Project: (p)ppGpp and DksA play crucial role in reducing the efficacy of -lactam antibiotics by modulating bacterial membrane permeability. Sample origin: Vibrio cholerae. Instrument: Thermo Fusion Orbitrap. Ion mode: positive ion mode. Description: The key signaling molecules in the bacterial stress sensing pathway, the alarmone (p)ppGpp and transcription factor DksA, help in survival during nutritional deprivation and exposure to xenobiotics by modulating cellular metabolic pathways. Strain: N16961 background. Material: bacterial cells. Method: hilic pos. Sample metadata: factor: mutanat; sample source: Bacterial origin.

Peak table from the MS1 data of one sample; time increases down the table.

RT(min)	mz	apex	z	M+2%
5.80	376.9376	7.0e3	-	-
5.80	414.2154	6.5e3	-	-
5.80	382.6699	6.0e3	-	-
5.80	360.9635	5.7e3	-	-
5.83	294.9294	4.1e4	-	-
5.83	204.2264	3.1e4	-	-
5.83	362.1922	1.8e4	-	-
5.83	534.2771	1.8e4	-	-
5.83	242.7948	1.6e4	-	-
5.83	244.7920	1.2e4	-	-
5.83	243.1340	1.2e4	-	-
5.83	318.7247	1.1e4	-	-
5.83	403.2188	1.1e4	-	-
5.83	433.2295	1.1e4	-	-
5.83	558.4885	1.0e4	-	-
5.83	528.3030	9.5e3	-	-
5.83	98.9190	9.5e3	-	-
5.83	620.4418	8.7e3	-	-
5.83	382.6992	8.6e3	-	-
5.83	264.1806	8.3e3	-	-
5.83	228.8180	8.1e3	-	-
5.83	246.8406	7.6e3	-	-
5.83	184.1809	7.6e3	-	-
5.83	250.8079	7.6e3	-	-
5.83	376.6835	6.7e3	-	-
5.83	357.2403	6.5e3	-	-
5.83	446.8794	6.5e3	-	-
5.83	256.2635	6.1e3	-	-
5.83	324.7405	6.1e3	-	-
5.83	112.1122	5.7e3	-	-
5.83	322.7704	5.6e3	-	-
5.83	177.0071	5.6e3	-	-
5.83	116.1071	5.3e3	-	-
5.85	236.1493	4.2e4	-	-
5.85	120.9663	3.3e4	-	-
5.85	178.8735	2.3e4	-	-
5.85	296.0296	1.7e4	-	-
5.85	274.1051	1.7e4	-	-
5.85	463.2400	1.6e4	-	-
5.85	104.9924	1.4e4	-	-
5.85	81.0530	1.2e4	-	-
5.85	220.9414	1.1e4	-	-
5.85	316.7273	1.1e4	-	-
5.85	168.8622	9.2e3	-	-
5.85	107.0704	8.7e3	-	-
5.85	278.9518	8.5e3	-	-
5.85	354.9149	7.0e3	-	-
5.85	490.2508	6.9e3	-	-
5.85	384.6964	6.3e3	-	-
5.85	296.9276	6.2e3	-	-
5.85	132.1496	6.0e3	-	-
5.85	116.9860	5.4e3	-	-
5.88	94.9297	5.9e4	-	-
5.88	160.9014	4.7e4	-	-
5.88	332.1817	3.3e4	-	-
5.88	235.1540	2.7e4	-	-
5.88	207.0976	1.4e4	-	-
5.88	303.1663	1.4e4	-	-
5.88	129.1387	1.3e4	-	-
5.88	259.2268	1.3e4	-	-
5.88	332.8943	1.1e4	-	-
5.88	226.8208	1.0e4	-	-
5.88	419.2137	9.9e3	-	-
5.88	183.0614	8.4e3	-	-
5.88	429.2341	8.3e3	-	-
5.88	302.7507	8.3e3	-	-
5.88	162.8995	7.4e3	-	-
5.88	474.2562	6.1e3	-	-
5.88	329.1820	5.9e3	-	-
5.88	421.6683	5.9e3	-	-
5.91	223.1190	4.8e4	-	-
5.91	259.0925	2.9e4	-	-
5.91	251.9671	2.2e4	-	-
5.91	348.1766	2.0e4	-	-
5.91	358.1974	1.2e4	-	-
5.91	191.1032	1.0e4	-	-
5.91	144.9275	9.1e3	-	-
5.91	248.1242	8.5e3	-	-
5.91	96.9279	8.2e3	-	-
5.91	460.2402	7.7e3	-	-
5.91	173.0921	7.2e3	-	-
5.91	282.2793	5.9e3	-	-
5.94	786.1645	7.6e4	-	-
5.94	139.0979	6.8e4	-	-
5.94	474.2682	2.4e4	-	-
5.94	299.1004	1.6e4	-	-
5.94	304.1504	1.4e4	-	-
5.94	337.0563	1.2e4	-	-
5.94	218.1135	1.2e4	-	-
5.94	334.1609	1.1e4	-	-
5.94	222.1125	1.0e4	-	-
5.94	78.9558	1.0e4	-	-
5.94	250.1649	1.0e4	-	-
5.94	389.2032	9.6e3	-	-
5.94	405.1980	9.0e3	-	-
5.94	248.1857	7.6e3	-	-
5.97	355.0115	8.1e4	-	-
5.97	248.8964	7.1e4	-	-
5.97	232.9225	4.9e4	-	-
5.97	322.8291	4.8e4	-	-
5.97	163.0714	4.2e4	-	-
5.97	357.0084	4.1e4	-	-
5.97	318.1660	4.0e4	-	-
5.97	148.0423	3.4e4	-	-
5.97	359.0072	3.3e4	-	-
5.97	806.0787	2.9e4	-	-
5.97	392.9675	2.9e4	-	-
5.97	344.0912	2.3e4	-	-
5.97	376.1018	2.1e4	-	-
5.97	394.9646	1.8e4	-	-
5.97	356.1220	1.5e4	-	-
5.97	810.1333	1.3e4	-	-
5.97	446.2247	7.8e3	-	-
5.97	115.0503	6.6e3	-	-
5.97	289.2374	6.5e3	-	-
5.97	427.3784	5.3e3	-	-
6.00	756.0219	4.6e4	-	-
6.00	220.0816	2.3e4	-	-
6.00	375.1875	1.7e4	-	-
6.00	193.0820	1.4e4	-	-
6.00	199.1567	1.2e4	-	-
6.00	136.1050	7.2e3	-	-
6.00	221.1384	5.8e3	-	-
6.03	635.9910	4.7e4	-	-
6.03	380.1123	4.2e4	-	-
6.03	923.7123	3.5e4	-	-
6.03	361.1719	1.1e4	-	-
6.03	288.1555	1.1e4	-	-
6.03	190.1074	8.9e3	-	-
6.06	757.2654	5.2e4	-	-
6.06	525.1828	4.5e4	-	-
6.06	410.9795	4.3e4	-	-
6.06	359.2654	3.9e4	-	-
6.06	227.1139	3.2e4	-	-
6.06	582.0611	2.9e4	-	-
6.06	923.4609	2.4e4	2	-
6.06	189.1234	2.4e4	-	-
6.06	192.1595	2.3e4	-	-
6.06	620.0171	2.1e4	-	-
6.06	307.0440	1.7e4	-	-
6.06	206.1024	1.6e4	-	-
6.06	256.0695	1.6e4	-	-
6.06	923.2112	1.5e4	1	-
6.06	274.1398	1.4e4	-	-
6.06	203.0811	1.3e4	-	-
6.06	227.1026	1.3e4	-	-
6.06	180.0768	6.7e3	-	-
6.09	662.9136	8.1e4	2	-
6.09	285.0848	6.9e4	-	-
6.09	648.2722	5.8e4	-	-
6.09	131.0340	5.7e4	-	-
6.09	355.0514	5.4e4	-	-
6.09	275.1351	5.2e4	-	-
6.09	200.1757	4.8e4	-	-
6.09	457.1120	4.7e4	1	-
6.09	333.0606	4.5e4	-	-
6.09	290.1347	4.5e4	-	-
6.09	375.1148	4.5e4	-	-
6.09	327.1066	4.3e4	-	-
6.09	313.0909	4.0e4	-	-
6.09	686.2282	3.7e4	-	-
6.09	469.2771	3.7e4	-	-
6.09	344.1817	3.6e4	-	-
6.09	328.0906	3.4e4	-	-
6.09	192.0243	2.7e4	-	-
6.09	289.1507	2.3e4	-	-
6.09	227.0340	2.3e4	-	-
6.09	258.1449	2.2e4	-	-
6.09	384.1880	2.2e4	-	-
6.09	242.0538	2.1e4	-	-
6.09	85.0285	1.8e4	-	-
6.09	134.0813	1.7e4	-	-
6.09	456.1494	1.4e4	-	-
6.09	137.1325	1.2e4	-	-
6.09	290.9433	1.2e4	-	-
6.09	399.1279	1.2e4	-	-
6.09	171.0765	1.0e4	-	-
6.09	358.1012	1.0e4	-	-
6.09	320.1453	9.2e3	-	-
6.12	300.0594	5.8e4	-	-
6.12	146.0812	5.5e4	-	-
6.12	231.0990	5.2e4	-	-
6.12	157.0609	5.1e4	-	-
6.12	148.0827	5.0e4	-	-
6.12	148.0377	4.9e4	-	-
6.12	262.1035	3.2e4	-	-
6.12	182.0812	2.9e4	-	-
6.12	212.8424	2.9e4	-	-
6.12	213.0983	2.5e4	-	-
6.12	257.0535	2.2e4	-	-
6.12	132.0768	1.9e4	-	-
6.12	213.2325	1.6e4	-	-
6.12	284.1353	1.6e4	-	-
6.12	354.1774	1.5e4	-	-
6.12	275.1250	1.0e4	-	-
6.12	306.3004	8.3e3	-	-
6.15	276.1191	7.5e4	-	-
6.15	213.1234	6.6e4	1	-
6.15	728.2270	6.5e4	1	-
6.15	253.1295	6.3e4	1	-
6.15	314.0750	5.6e4	-	-
6.15	472.0964	4.5e4	-	-
6.15	422.0362	3.5e4	-	-
6.15	325.1130	3.5e4	-	-
6.15	134.0449	3.1e4	-	-
6.15	315.1089	2.4e4	-	-
6.15	164.0919	1.5e4	-	-
6.15	306.0756	1.1e4	-	-
6.15	117.0660	1.0e4	-	-
6.18	620.1001	7.7e4	-	-
6.18	162.1125	6.1e4	-	-
6.18	331.0538	4.1e4	-	-
6.18	344.0855	3.8e4	-	-
6.18	730.2432	3.8e4	-	-
6.18	291.1187	3.2e4	-	-
6.18	210.9768	2.1e4	-	-
6.18	349.0675	2.0e4	-	-
6.18	144.0656	2.0e4	-	-
6.18	370.0524	1.8e4	-	-
6.18	266.0884	1.7e4	-	-
6.18	259.0925	1.7e4	-	-
6.18	689.1218	1.7e4	-	-
6.18	302.1347	8.0e3	-	-
6.21	285.1194	8.2e4	-	-
6.21	146.0925	7.4e4	-	-
6.21	484.1167	6.9e4	-	-
6.21	246.9171	6.3e4	-	-
6.21	248.9327	4.9e4	-	-
6.21	129.0659	4.1e4	-	-
6.21	382.1721	3.9e4	-	-
6.21	649.2464	3.7e4	-	-
6.21	132.0656	3.5e4	-	-
6.21	331.0450	3.4e4	-	-
6.21	194.1022	3.1e4	-	-
6.21	362.9991	2.7e4	-	-
6.21	428.0368	2.7e4	-	-
6.21	337.0407	2.6e4	-	-
6.21	716.2635	2.5e4	-	-
6.21	230.9431	2.2e4	-	-
6.21	418.9308	2.0e4	-	-
6.21	378.0804	1.7e4	-	-
6.21	616.0454	1.7e4	-	-
6.21	342.0698	1.6e4	-	-
6.21	168.0655	1.4e4	-	-
6.21	423.9822	1.4e4	-	-
6.21	887.1270	1.2e4	-	-
6.21	339.0701	1.0e4	-	-
6.21	460.9624	1.0e4	-	-
6.21	205.0819	9.7e3	-	-
6.24	268.9823	8.2e4	-	-
6.24	219.0976	7.3e4	-	-
6.24	260.1605	5.8e4	-	-
6.24	186.0761	5.6e4	-	-
6.24	231.0264	5.4e4	-	-
6.24	640.0453	4.3e4	-	-
6.24	97.0285	3.8e4	-	-
6.24	290.9643	3.3e4	-	-
6.24	476.9363	2.8e4	-	-
6.24	138.0550	2.6e4	-	-
6.24	478.9519	2.5e4	-	-
6.24	336.1402	2.3e4	-	-
6.24	253.0084	2.2e4	-	-
6.24	536.9575	2.0e4	-	-
6.24	76.0395	1.9e4	-	-
6.24	232.9588	1.9e4	-	-
6.24	195.0054	1.8e4	-	-
6.24	390.9706	1.7e4	-	-
6.24	174.0873	1.6e4	-	-
6.24	522.0716	1.4e4	-	-
6.24	400.9549	1.2e4	-	-
6.24	734.2741	1.2e4	-	-
6.24	284.1604	1.1e4	-	-
6.24	462.9779	1.0e4	-	-
6.24	720.2584	8.4e3	-	-
6.24	367.2381	6.6e3	-	-
6.27	606.0844	5.0e4	-	-
6.27	302.0636	4.8e4	-	-
6.27	213.0159	4.8e4	-	-
6.27	270.1813	4.2e4	-	-
6.27	284.0530	3.4e4	-	-
6.27	248.0530	2.4e4	-	-
6.27	387.0103	2.4e4	-	-
6.27	360.0691	2.0e4	-	-
6.27	377.9753	2.0e4	-	-
6.27	444.0317	1.6e4	-	-
6.27	308.0642	1.5e4	-	-
6.27	308.9363	1.1e4	-	-
6.27	376.2596	8.2e3	-	-
6.27	250.9309	7.7e3	-	-
6.27	350.1824	7.0e3	-	-
6.27	171.0053	6.7e3	-	-
6.30	87.0442	7.7e4	-	-
6.30	109.0285	7.4e4	-	-
6.30	86.0602	3.9e4	-	-
6.30	148.0428	3.2e4	-	-
6.30	566.9681	2.8e4	-	-
6.30	116.0108	2.1e4	-	-
6.30	506.9469	1.7e4	-	-
6.30	529.0122	1.7e4	-	-
6.30	232.9014	1.4e4	-	-
6.30	417.2458	1.3e4	-	-
6.30	469.1865	1.2e4	-	-
6.30	345.0707	1.0e4	-	-
6.30	216.9067	9.2e3	-	-
6.33	273.0370	7.8e4	-	-
6.33	244.1292	7.4e4	-	-
6.33	226.1550	6.0e4	-	-
6.33	402.0213	5.3e4	-	-
6.33	596.9787	4.0e4	-	-
6.33	329.0035	3.9e4	-	-
6.33	320.9749	3.5e4	-	-
6.33	237.0159	3.0e4	-	-
6.33	219.0053	2.9e4	-	-
6.33	403.2301	2.5e4	-	-
6.33	428.0719	2.2e4	-	-
6.33	145.0496	1.9e4	-	-
6.33	581.0049	1.7e4	-	-
6.33	246.0374	1.4e4	-	-
6.33	503.0563	1.3e4	-	-
6.33	408.0903	1.1e4	-	-
6.33	433.0508	1.1e4	-	-
6.33	237.9788	7.6e3	-	-
6.33	634.9346	7.5e3	-	-
6.33	268.1041	7.2e3	-	-
6.33	157.0972	7.0e3	-	-
6.33	180.1594	6.4e3	-	-
6.36	106.0500	6.9e4	-	-
6.36	223.0826	4.8e4	-	-
6.36	559.0228	4.8e4	-	-
6.36	293.0980	4.3e4	-	-
6.36	258.1102	4.1e4	-	-
6.36	175.1078	3.3e4	-	-
6.36	230.1136	3.1e4	-	-
6.36	551.1954	2.9e4	-	-
6.36	556.3217	2.8e4	2	-
6.36	87.0554	1.8e4	-	-
6.36	301.1506	1.7e4	-	-
6.36	624.0951	1.6e4	-	-
6.36	152.0567	1.5e4	-	-
6.36	543.0488	1.3e4	-	-
6.36	389.2395	1.0e4	-	-
6.36	286.2378	6.1e3	-	-
6.36	248.0319	6.0e3	-	-
6.39	521.0669	8.0e4	-	-
6.39	168.0768	5.6e4	-	-
6.39	498.0749	5.4e4	-	-
6.39	552.0048	4.9e4	-	-
6.39	268.0850	3.4e4	-	-
6.39	144.9822	3.4e4	-	-
6.39	589.1057	2.8e4	-	-
6.39	260.1969	2.5e4	-	-
6.39	113.0710	2.3e4	-	-
6.39	297.2173	2.0e4	-	-
6.39	536.0308	1.9e4	-	-
6.39	252.0198	1.8e4	-	-
6.39	282.1466	1.7e4	-	-
6.39	649.9820	1.6e4	-	-
6.39	584.9330	1.5e4	-	-
6.39	491.0567	1.5e4	-	-
6.39	603.9278	1.5e4	-	-
6.39	651.1152	1.4e4	-	-
6.39	570.9170	1.4e4	-	-
6.39	259.0215	1.2e4	-	-
6.39	747.9587	9.4e3	-	-
6.39	242.0425	7.6e3	-	-
6.42	276.0010	5.2e4	-	-
6.42	389.9519	4.1e4	-	-
6.42	110.0714	4.1e4	-	-
6.42	291.0476	2.7e4	-	-
6.42	260.0530	2.6e4	-	-
6.42	487.9289	2.2e4	-	-
6.42	427.9079	2.1e4	-	-
6.42	293.9731	2.1e4	-	-
6.42	373.9780	1.9e4	-	-
6.42	471.9548	1.7e4	-	-
6.42	585.9060	1.6e4	-	-
6.42	589.0336	1.3e4	-	-
6.42	607.8879	1.2e4	-	-
6.42	200.0318	1.2e4	-	-
6.42	115.0867	1.2e4	-	-
6.42	347.2290	1.1e4	-	-
6.42	276.0480	1.0e4	-	-
6.42	255.2431	7.9e3	-	-
6.42	112.0758	5.2e3	-	-
6.44	291.1300	7.2e4	-	-
6.44	434.9258	6.3e4	-	-
6.44	418.9518	3.6e4	-	-
6.44	214.0589	3.1e4	-	-
6.44	375.2240	2.7e4	-	-
6.44	484.2016	2.7e4	-	-
6.44	246.1085	2.0e4	-	-
6.44	525.8850	1.9e4	-	-
6.44	274.1875	1.8e4	-	-
6.44	108.0557	1.7e4	-	-
6.44	417.1982	1.7e4	-	-
6.44	623.8618	1.6e4	-	-
6.44	509.9109	1.3e4	-	-
6.44	411.9338	1.1e4	-	-
6.44	275.9346	6.8e3	-	-
6.44	652.8615	5.9e3	-	-
